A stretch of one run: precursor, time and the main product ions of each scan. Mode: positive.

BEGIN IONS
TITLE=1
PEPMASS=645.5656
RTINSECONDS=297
88.114 6
270.311 5
270.333 3
300.329 4
301.328 8
366.364 3
367.183 2
367.372 2
428.302 3
459.270 2
507.347 2
585.256 2
585.300 21
585.322 5
586.328 2
610.515 2
628.422 16
645.575 100
END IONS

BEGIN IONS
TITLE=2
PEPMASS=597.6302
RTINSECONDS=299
298.310 100
300.326 44
597.630 30
END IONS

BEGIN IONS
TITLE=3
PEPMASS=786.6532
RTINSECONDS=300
300.326 35
375.208 12
431.271 18
487.334 49
786.653 100
END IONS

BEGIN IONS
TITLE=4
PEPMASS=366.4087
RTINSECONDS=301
88.113 100
284.331 13
366.409 67
END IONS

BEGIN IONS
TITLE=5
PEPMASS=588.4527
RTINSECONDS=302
59.073 1
102.129 23
289.158 1
289.223 1
300.322 10
300.342 3
310.314 2
310.350 15
375.214 3
425.393 4
431.258 2
487.346 2
545.353 6
550.437 2
553.475 6
588.453 100
END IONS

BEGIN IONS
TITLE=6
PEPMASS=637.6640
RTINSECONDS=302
300.328 100
338.343 14
637.660 16
END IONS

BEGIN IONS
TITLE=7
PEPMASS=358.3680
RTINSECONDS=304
254.286 17
256.300 29
272.296 29
300.330 5
340.372 100
341.095 26
341.364 8
END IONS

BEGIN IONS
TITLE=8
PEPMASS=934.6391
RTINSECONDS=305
415.176 4
471.239 5
527.301 9
563.228 2
581.236 5
583.363 2
619.291 3
637.300 7
639.426 2
675.357 5
693.363 12
731.415 7
749.428 20
787.477 2
805.487 7
861.555 2
917.610 1
934.643 100
END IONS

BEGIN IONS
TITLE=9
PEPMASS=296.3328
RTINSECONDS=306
149.023 100
205.086 18
279.160 20
296.331 30
END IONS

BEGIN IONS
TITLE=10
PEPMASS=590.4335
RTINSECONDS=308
59.063 1
88.114 7
88.120 1
89.058 1
102.127 1
133.098 1
279.164 2
300.320 2
312.324 6
312.360 11
312.377 4
313.275 3
385.315 1
441.309 6
573.376 3
573.401 5
573.415 6
590.427 100
END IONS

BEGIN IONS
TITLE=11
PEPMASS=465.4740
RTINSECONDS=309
59.063 2
74.098 6
88.114 2
140.141 6
166.087 1
282.321 1
301.129 1
301.144 3
352.357 9
378.380 5
390.379 2
392.385 2
407.364 1
407.382 2
447.396 2
447.438 2
448.343 2
465.478 100
END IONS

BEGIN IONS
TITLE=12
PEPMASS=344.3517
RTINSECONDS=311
98.986 4
153.072 5
174.992 4
251.056 6
282.321 19
303.150 8
326.033 4
326.994 5
327.022 10
327.077 100
327.206 10
344.352 80
END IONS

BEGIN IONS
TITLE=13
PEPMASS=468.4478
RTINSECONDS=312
59.064 51
88.111 14
283.168 25
338.376 72
350.340 26
368.391 16
369.393 36
381.388 19
381.408 25
386.290 17
392.353 81
392.401 31
410.418 19
422.435 17
427.141 17
450.426 100
451.408 20
451.435 76
END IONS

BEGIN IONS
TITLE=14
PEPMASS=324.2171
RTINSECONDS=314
111.078 6
113.054 8
149.022 100
198.118 8
205.088 60
223.070 14
223.117 4
268.302 12
279.156 83
280.298 12
282.317 12
289.202 9
289.246 6
307.180 19
END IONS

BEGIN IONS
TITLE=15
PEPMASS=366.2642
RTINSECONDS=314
88.114 100
366.263 30
END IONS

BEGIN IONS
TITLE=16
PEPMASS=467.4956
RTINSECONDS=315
59.063 5
88.116 11
210.144 4
368.388 100
380.384 32
380.399 6
391.349 8
407.337 9
449.426 12
449.455 6
450.399 6
450.416 5
450.442 20
END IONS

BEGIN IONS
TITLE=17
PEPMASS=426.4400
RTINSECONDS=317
59.063 22
284.295 4
296.328 4
368.388 65
370.372 3
408.378 4
409.400 5
426.440 100
END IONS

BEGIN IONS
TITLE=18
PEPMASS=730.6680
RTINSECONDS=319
312.361 30
340.393 100
391.282 13
730.677 16
END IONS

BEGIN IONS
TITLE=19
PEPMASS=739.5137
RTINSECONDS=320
312.361 6
313.369 3
340.344 1
340.373 1
461.379 2
549.493 1
550.493 12
556.451 2
556.480 1
556.523 1
680.436 10
680.460 2
680.484 1
681.530 1
722.499 3
739.512 100
END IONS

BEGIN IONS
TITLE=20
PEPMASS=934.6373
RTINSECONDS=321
312.364 2
415.178 3
471.238 4
527.305 8
563.226 2
581.240 6
583.362 2
619.296 2
637.301 8
639.415 1
675.347 3
675.379 1
693.364 11
731.410 7
749.429 18
787.495 2
805.491 6
934.641 100
END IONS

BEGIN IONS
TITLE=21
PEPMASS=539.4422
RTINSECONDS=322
59.064 100
88.113 58
206.133 11
300.327 30
312.357 59
312.374 9
313.356 4
438.354 10
452.434 10
480.461 53
494.594 5
495.305 5
503.493 5
521.468 17
522.401 11
522.411 17
522.424 68
END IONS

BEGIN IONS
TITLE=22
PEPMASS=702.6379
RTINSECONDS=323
184.074 13
312.364 100
702.633 17
END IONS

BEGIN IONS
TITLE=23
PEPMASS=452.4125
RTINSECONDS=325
100.040 5
182.117 36
200.136 2
298.314 2
417.415 2
435.420 3
452.410 100
END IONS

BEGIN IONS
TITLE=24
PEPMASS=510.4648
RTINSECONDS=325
59.062 12
104.106 3
184.073 12
312.354 5
312.375 9
452.419 11
452.440 6
458.936 3
469.327 21
474.474 3
475.393 2
475.438 10
475.462 7
492.334 3
492.464 4
493.390 5
493.404 3
510.465 100
END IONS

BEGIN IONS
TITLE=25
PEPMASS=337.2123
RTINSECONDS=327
59.063 100
337.211 59
END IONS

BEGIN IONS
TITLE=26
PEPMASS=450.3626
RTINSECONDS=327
59.063 100
60.066 12
60.086 6
81.071 7
133.094 5
150.020 4
279.167 6
282.317 4
391.307 13
432.366 14
433.388 14
433.409 4
END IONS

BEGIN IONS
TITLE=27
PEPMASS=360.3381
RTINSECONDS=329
58.068 11
163.077 8
282.316 29
283.319 21
284.323 92
360.341 100
END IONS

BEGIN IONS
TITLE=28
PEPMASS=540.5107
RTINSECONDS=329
59.063 16
88.115 2
89.121 1
165.088 2
191.108 4
235.115 1
253.112 2
312.365 7
313.360 2
424.418 3
464.460 2
482.460 5
482.493 2
522.556 3
523.378 2
523.412 12
523.505 1
540.511 100
END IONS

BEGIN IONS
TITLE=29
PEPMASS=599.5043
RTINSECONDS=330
123.124 1
246.159 3
282.315 3
313.279 9
327.399 2
355.370 1
369.348 1
486.417 3
539.303 1
599.505 100
END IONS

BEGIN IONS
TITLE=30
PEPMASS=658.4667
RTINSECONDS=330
301.141 100
380.319 5
623.485 6
641.543 6
658.466 19
END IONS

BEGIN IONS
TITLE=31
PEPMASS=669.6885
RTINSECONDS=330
301.136 35
302.144 36
312.363 100
316.302 5
320.295 9
321.293 11
390.329 14
391.337 29
669.691 5
END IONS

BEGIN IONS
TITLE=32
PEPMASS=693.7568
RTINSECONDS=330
184.077 17
185.073 5
186.082 7
282.313 8
312.363 94
326.345 7
340.350 6
340.364 8
340.388 12
340.407 5
354.372 51
368.354 90
382.403 100
415.264 7
578.522 8
676.548 4
693.759 62
END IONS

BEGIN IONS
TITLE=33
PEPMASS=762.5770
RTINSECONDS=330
184.073 30
309.288 5
312.369 5
339.282 6
339.300 10
340.298 6
408.385 5
575.493 13
575.524 11
576.492 15
576.512 21
577.512 100
621.472 8
621.494 6
621.520 13
704.530 82
704.567 5
745.569 16
END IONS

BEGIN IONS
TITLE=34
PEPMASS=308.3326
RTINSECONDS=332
57.040 1
70.066 8
95.093 1
97.061 2
101.066 4
203.095 3
221.144 2
273.171 3
291.181 8
291.239 3
291.252 6
308.332 100
END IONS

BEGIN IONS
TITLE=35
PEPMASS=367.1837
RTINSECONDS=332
88.114 100
89.117 34
133.105 4
282.314 6
322.304 5
322.316 8
326.343 10
349.314 5
END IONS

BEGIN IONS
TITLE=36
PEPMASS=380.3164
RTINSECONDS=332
60.084 4
102.129 100
149.026 6
282.314 11
298.304 5
362.387 5
363.297 5
380.312 93
END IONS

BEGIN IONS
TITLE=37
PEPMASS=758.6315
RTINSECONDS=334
184.077 7
282.317 18
312.362 28
326.343 16
354.377 6
368.354 100
368.430 14
391.351 6
405.398 5
573.484 9
575.455 5
575.484 5
617.452 7
617.484 14
617.550 5
699.458 28
756.065 7
758.635 7
END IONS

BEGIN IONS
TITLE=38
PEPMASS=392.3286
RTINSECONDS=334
149.023 100
150.027 51
167.033 14
168.036 6
280.164 7
END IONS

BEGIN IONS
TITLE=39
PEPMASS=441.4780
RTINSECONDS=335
88.113 100
354.372 27
424.377 9
441.475 72
END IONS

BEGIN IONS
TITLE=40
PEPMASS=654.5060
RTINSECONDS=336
301.141 100
376.353 13
654.503 34
END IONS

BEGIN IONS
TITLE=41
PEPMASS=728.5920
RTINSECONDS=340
184.075 10
264.269 16
313.273 10
338.381 7
530.525 5
548.547 21
599.504 100
710.595 58
711.486 9
728.597 50
END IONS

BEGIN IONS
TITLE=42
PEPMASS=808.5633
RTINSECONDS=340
184.074 11
222.090 1
264.269 2
530.542 1
537.342 3
548.539 3
550.344 1
566.556 1
606.408 1
621.430 1
623.492 2
623.519 1
649.439 3
650.443 7
666.437 2
710.593 16
728.609 4
808.569 100
END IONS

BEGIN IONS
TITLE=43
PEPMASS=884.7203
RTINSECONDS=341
354.374 21
699.534 100
828.665 11
END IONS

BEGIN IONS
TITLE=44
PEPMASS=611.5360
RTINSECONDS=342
59.063 1
97.101 1
289.290 1
298.344 1
299.348 1
307.294 1
312.368 1
387.115 2
443.177 3
499.241 12
553.555 1
555.301 9
566.372 1
611.540 100
END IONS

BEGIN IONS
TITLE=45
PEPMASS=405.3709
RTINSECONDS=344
209.153 4
251.197 11
293.245 21
298.349 1
405.370 100
END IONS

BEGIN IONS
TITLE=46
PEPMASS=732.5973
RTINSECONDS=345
184.072 100
185.074 29
186.077 8
285.242 11
298.348 11
299.353 7
311.258 22
313.271 10
339.290 9
535.505 81
553.519 57
715.531 6
730.207 6
END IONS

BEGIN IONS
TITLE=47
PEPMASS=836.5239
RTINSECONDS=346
651.536 100
695.504 20
END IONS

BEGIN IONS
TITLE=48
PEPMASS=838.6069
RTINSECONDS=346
184.073 10
651.533 8
652.538 13
653.543 99
697.508 8
780.553 100
END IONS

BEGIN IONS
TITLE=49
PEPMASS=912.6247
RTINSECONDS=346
651.537 13
652.532 100
727.564 100
854.569 23
END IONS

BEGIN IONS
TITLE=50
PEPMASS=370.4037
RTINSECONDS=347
352.359 100
352.394 27
370.402 56
END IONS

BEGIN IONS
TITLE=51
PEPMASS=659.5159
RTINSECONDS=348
59.064 4
59.075 1
185.075 2
298.345 12
299.348 11
313.270 1
413.273 1
471.403 17
496.423 1
496.448 8
510.459 2
583.453 14
594.357 1
601.482 3
659.521 100
END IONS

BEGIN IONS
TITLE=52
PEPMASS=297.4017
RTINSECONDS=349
121.028 5
149.024 100
150.027 100
205.086 10
206.090 24
280.163 35
END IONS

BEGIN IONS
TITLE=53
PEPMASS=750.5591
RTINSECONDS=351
184.074 15
577.522 5
578.521 54
609.486 3
750.563 100
END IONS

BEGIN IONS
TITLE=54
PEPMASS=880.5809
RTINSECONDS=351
603.536 100
863.564 15
880.587 38
END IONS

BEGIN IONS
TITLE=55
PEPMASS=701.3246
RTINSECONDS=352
184.072 27
575.504 100
END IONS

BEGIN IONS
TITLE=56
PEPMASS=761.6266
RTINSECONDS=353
184.073 23
576.513 5
620.532 5
703.576 100
END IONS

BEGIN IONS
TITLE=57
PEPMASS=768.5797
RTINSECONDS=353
184.073 51
339.291 7
577.522 5
578.523 7
579.525 33
625.520 100
751.528 20
END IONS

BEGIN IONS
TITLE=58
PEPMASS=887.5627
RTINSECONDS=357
341.305 9
627.533 100
702.551 21
789.642 11
887.554 89
END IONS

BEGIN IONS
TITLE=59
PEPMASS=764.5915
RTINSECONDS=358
184.074 10
337.274 11
579.525 10
623.502 100
706.537 60
END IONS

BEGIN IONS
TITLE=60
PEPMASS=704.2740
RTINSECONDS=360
184.074 100
185.076 18
686.569 4
END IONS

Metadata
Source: Mus musculus
Time: 16 weeks of age
Material: dorsal root ganglia
Strain: C57BL/6
Treatment: control diet
Project: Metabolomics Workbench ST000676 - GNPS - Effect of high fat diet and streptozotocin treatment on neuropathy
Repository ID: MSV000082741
